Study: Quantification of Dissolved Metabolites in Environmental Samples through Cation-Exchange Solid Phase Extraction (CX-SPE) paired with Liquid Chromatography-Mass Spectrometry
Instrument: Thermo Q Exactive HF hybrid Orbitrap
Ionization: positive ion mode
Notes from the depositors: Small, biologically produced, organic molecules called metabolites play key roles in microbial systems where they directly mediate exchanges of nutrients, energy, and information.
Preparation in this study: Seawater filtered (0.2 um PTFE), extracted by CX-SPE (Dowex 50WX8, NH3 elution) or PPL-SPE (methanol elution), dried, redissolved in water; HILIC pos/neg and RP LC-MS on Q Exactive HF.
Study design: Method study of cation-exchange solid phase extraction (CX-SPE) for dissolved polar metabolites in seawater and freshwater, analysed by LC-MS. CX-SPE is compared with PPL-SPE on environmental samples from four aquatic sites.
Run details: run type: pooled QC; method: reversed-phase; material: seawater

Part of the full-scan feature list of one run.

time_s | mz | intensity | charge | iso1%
601 | 218.101 | 8.9e4 | - | -
602 | 440.175 | 8.4e4 | 1 | 28
603 | 102.092 | 2.3e5 | - | -
603 | 111.021 | 4.6e5 | - | -
603 | 458.196 | 1.8e5 | 1 | 36
603 | 408.181 | 7.5e4 | - | -
603 | 380.149 | 1.5e5 | 1 | 26
603 | 209.077 | 1.2e5 | - | -
605 | 188.563 | 3.2e5 | - | -
605 | 102.092 | 2.0e5 | - | -
607 | 285.112 | 1.9e5 | 1 | 25
607 | 488.226 | 2.8e5 | 1 | 31
607 | 447.199 | 7.0e4 | - | -
608 | 336.253 | 9.9e4 | 1 | 28
608 | 188.563 | 2.8e5 | - | -
608 | 255.232 | 9.0e4 | - | -
610 | 325.237 | 6.9e4 | - | -
610 | 371.092 | 3.2e5 | 1 | 24
610 | 279.232 | 6.8e4 | - | -
611 | 347.215 | 2.2e5 | 1 | 29
611 | 278.910 | 9.0e4 | - | -
613 | 258.279 | 1.8e5 | 1 | 23
613 | 111.021 | 4.5e5 | - | -
613 | 536.244 | 8.5e4 | 1 | 40
614 | 188.563 | 3.0e5 | - | -
614 | 319.227 | 3.3e5 | 1 | 19
614 | 221.117 | 1.3e5 | - | -
614 | 219.607 | 7.6e4 | - | -
615 | 277.180 | 5.1e5 | 1 | 22
615 | 147.044 | 7.5e4 | - | -
615 | 222.486 | 6.6e4 | - | -
616 | 442.201 | 1.0e5 | 1 | 31
617 | 94.546 | 1.2e5 | - | -
617 | 620.292 | 7.2e4 | 1 | 36
617 | 399.251 | 4.8e5 | 1 | 18
618 | 102.092 | 2.3e5 | - | -
619 | 148.025 | 1.3e5 | - | -
619 | 358.980 | 1.2e5 | - | -
619 | 319.040 | 7.2e4 | - | -
619 | 313.228 | 6.5e4 | - | -
619 | 322.295 | 2.5e5 | 1 | 18
619 | 209.077 | 1.0e5 | - | -
619 | 261.242 | 8.6e4 | - | -
619 | 188.563 | 3.4e5 | - | -
619 | 305.269 | 1.9e5 | - | -
619 | 318.300 | 1.0e5 | - | -
619 | 309.206 | 9.6e4 | - | -
619 | 327.251 | 6.6e4 | - | -
620 | 111.021 | 4.6e5 | - | -
620 | 163.075 | 2.0e5 | - | -
620 | 365.136 | 1.2e5 | 1 | 27
620 | 343.154 | 1.1e5 | 1 | 28
620 | 388.212 | 7.7e4 | - | -
620 | 360.181 | 6.6e4 | - | -
621 | 380.149 | 1.0e5 | 1 | 28
622 | 312.253 | 1.0e5 | - | -
622 | 356.280 | 1.7e5 | - | -
622 | 293.175 | 1.5e5 | 1 | 20
622 | 275.201 | 6.7e4 | - | -
623 | 181.048 | 1.3e5 | - | -
623 | 430.244 | 9.4e4 | 1 | 28
623 | 442.202 | 1.0e5 | - | -
623 | 470.197 | 9.5e4 | 1 | 39
623 | 288.939 | 7.7e4 | - | -
623 | 536.244 | 6.6e4 | - | -
624 | 271.227 | 3.0e5 | 1 | 18
626 | 111.021 | 4.7e5 | - | -
626 | 219.174 | 1.8e5 | - | -
627 | 188.563 | 2.8e5 | - | -
627 | 376.212 | 6.7e4 | - | -
627 | 249.185 | 2.6e5 | 1 | 17
627 | 300.290 | 6.7e4 | - | -
628 | 293.211 | 1.3e5 | - | -
628 | 380.078 | 1.1e5 | - | -
629 | 111.021 | 4.8e5 | - | -
629 | 502.241 | 1.9e5 | 1 | 27
629 | 461.215 | 7.1e4 | - | -
629 | 181.014 | 7.9e4 | - | -
629 | 564.239 | 6.6e4 | 1 | 31
630 | 402.250 | 8.1e4 | - | -
631 | 188.563 | 2.9e5 | - | -
632 | 302.154 | 5.5e5 | 1 | 27
632 | 327.253 | 1.4e5 | - | -
632 | 347.212 | 1.2e5 | 1 | 36
633 | 512.416 | 1.9e5 | 1 | 30
633 | 93.022 | 1.4e5 | - | -
633 | 556.442 | 7.8e4 | - | -
633 | 327.078 | 4.3e5 | 1 | 21
633 | 468.390 | 3.6e5 | 1 | 35
634 | 372.136 | 1.2e5 | - | -
634 | 277.216 | 5.5e5 | 1 | 21
634 | 424.363 | 5.0e5 | 1 | 23
634 | 437.215 | 1.4e5 | 1 | 25
635 | 380.337 | 4.4e5 | 1 | 20
635 | 336.311 | 1.8e5 | 1 | 23
635 | 311.164 | 1.4e5 | 1 | 21
635 | 111.021 | 4.9e5 | - | -
635 | 363.311 | 9.3e4 | - | -
636 | 269.190 | 1.5e5 | 1 | 21
636 | 293.211 | 1.3e5 | - | -
637 | 288.232 | 1.5e5 | 1 | 25
637 | 94.546 | 1.4e5 | - | -
638 | 233.193 | 3.9e5 | 1 | 12
639 | 111.021 | 4.5e5 | - | -
639 | 453.257 | 8.9e4 | - | -
640 | 279.159 | 4.4e5 | 1 | 17
640 | 388.212 | 3.4e5 | 1 | 28
640 | 301.141 | 1.5e5 | - | -
640 | 486.192 | 7.9e4 | - | -
640 | 365.136 | 5.7e5 | 1 | 22
640 | 343.154 | 4.6e5 | 1 | 23
640 | 360.181 | 3.8e5 | 1 | 22
640 | 94.546 | 1.3e5 | - | -
640 | 105.034 | 1.1e5 | - | -
640 | 324.217 | 9.7e4 | - | -
641 | 480.335 | 9.9e4 | 2 | 59
641 | 219.607 | 8.0e4 | 2 | 28
642 | 277.180 | 1.3e5 | - | -
642 | 556.442 | 7.4e4 | - | -
642 | 512.416 | 1.0e5 | 1 | 39
642 | 458.322 | 9.4e4 | 2 | 59
642 | 436.309 | 6.5e4 | - | -
642 | 181.014 | 6.8e4 | - | -
643 | 271.206 | 1.8e5 | 1 | 22
643 | 468.390 | 1.1e5 | - | -
643 | 205.086 | 6.7e4 | - | -
644 | 678.479 | 6.4e4 | - | -
644 | 424.363 | 1.6e5 | - | -
644 | 228.232 | 1.0e5 | - | -
644 | 380.337 | 1.8e5 | 1 | 24
645 | 336.311 | 1.9e5 | 1 | 21
645 | 319.284 | 1.2e5 | 1 | 22
645 | 363.311 | 7.3e4 | - | -
645 | 188.563 | 3.0e5 | - | -
646 | 275.258 | 1.2e5 | - | -
647 | 347.212 | 3.0e5 | 1 | 25
647 | 211.581 | 8.6e4 | - | -
647 | 546.401 | 6.6e4 | - | -
648 | 123.046 | 2.9e5 | - | -
648 | 458.348 | 7.8e4 | - | -
648 | 502.374 | 6.8e4 | - | -
648 | 331.226 | 6.7e4 | - | -
648 | 94.546 | 1.2e5 | - | -
648 | 414.322 | 1.4e5 | 1 | 24
649 | 91.030 | 1.1e5 | - | -
649 | 370.295 | 2.0e5 | 1 | 27
650 | 420.290 | 1.2e5 | 1 | 34
650 | 281.168 | 8.3e4 | - | -
650 | 326.269 | 7.6e4 | - | -
650 | 238.199 | 6.5e4 | - | -
650 | 188.563 | 3.0e5 | - | -
650 | 95.050 | 2.0e5 | - | -
651 | 365.230 | 6.7e4 | - | -
651 | 232.128 | 6.7e4 | - | -
651 | 360.275 | 3.6e5 | 1 | 21
651 | 333.106 | 9.2e4 | - | -
651 | 389.112 | 2.4e5 | 1 | 23
651 | 297.083 | 7.5e4 | - | -
651 | 223.064 | 7.2e4 | - | -
652 | 411.094 | 1.2e5 | - | -
652 | 406.139 | 6.8e4 | - | -
653 | 332.295 | 1.1e5 | - | -
653 | 548.244 | 7.9e4 | 1 | 32
653 | 267.174 | 2.1e5 | 1 | 21
654 | 254.248 | 6.7e4 | - | -
654 | 330.337 | 6.5e4 | - | -
655 | 526.432 | 9.0e4 | 1 | 32
655 | 482.406 | 1.9e5 | 1 | 36
656 | 332.964 | 2.2e5 | 1 | 14
657 | 188.563 | 2.7e5 | - | -
657 | 205.086 | 2.6e5 | 1 | 17
657 | 190.050 | 2.3e5 | 1 | 14
657 | 412.248 | 1.5e5 | 1 | 32
657 | 330.170 | 7.7e4 | - | -
657 | 438.379 | 3.6e5 | 1 | 23
657 | 343.097 | 1.1e5 | - | -
657 | 351.099 | 9.3e4 | - | -
657 | 271.206 | 7.9e4 | - | -
658 | 209.077 | 1.3e5 | - | -
658 | 103.038 | 1.1e5 | - | -
658 | 394.353 | 4.7e5 | 1 | 24
658 | 297.243 | 1.9e5 | 1 | 19
659 | 188.563 | 3.0e5 | - | -
659 | 102.092 | 2.4e5 | - | -
659 | 377.326 | 1.0e5 | - | -
659 | 355.282 | 8.0e4 | - | -
659 | 333.300 | 6.6e4 | - | -
659 | 151.096 | 6.6e4 | - | -
659 | 91.030 | 1.1e5 | - | -
660 | 350.327 | 3.0e5 | 1 | 22
660 | 95.050 | 2.3e5 | - | -
660 | 303.232 | 7.2e4 | - | -
660 | 102.092 | 2.4e5 | - | -
660 | 329.211 | 1.1e5 | - | -
660 | 269.190 | 9.7e4 | - | -
660 | 222.479 | 6.7e4 | - | -
662 | 279.232 | 1.6e5 | - | -
662 | 388.269 | 2.3e5 | 1 | 21
662 | 211.112 | 6.6e4 | - | -
662 | 173.133 | 2.3e5 | 1 | 13
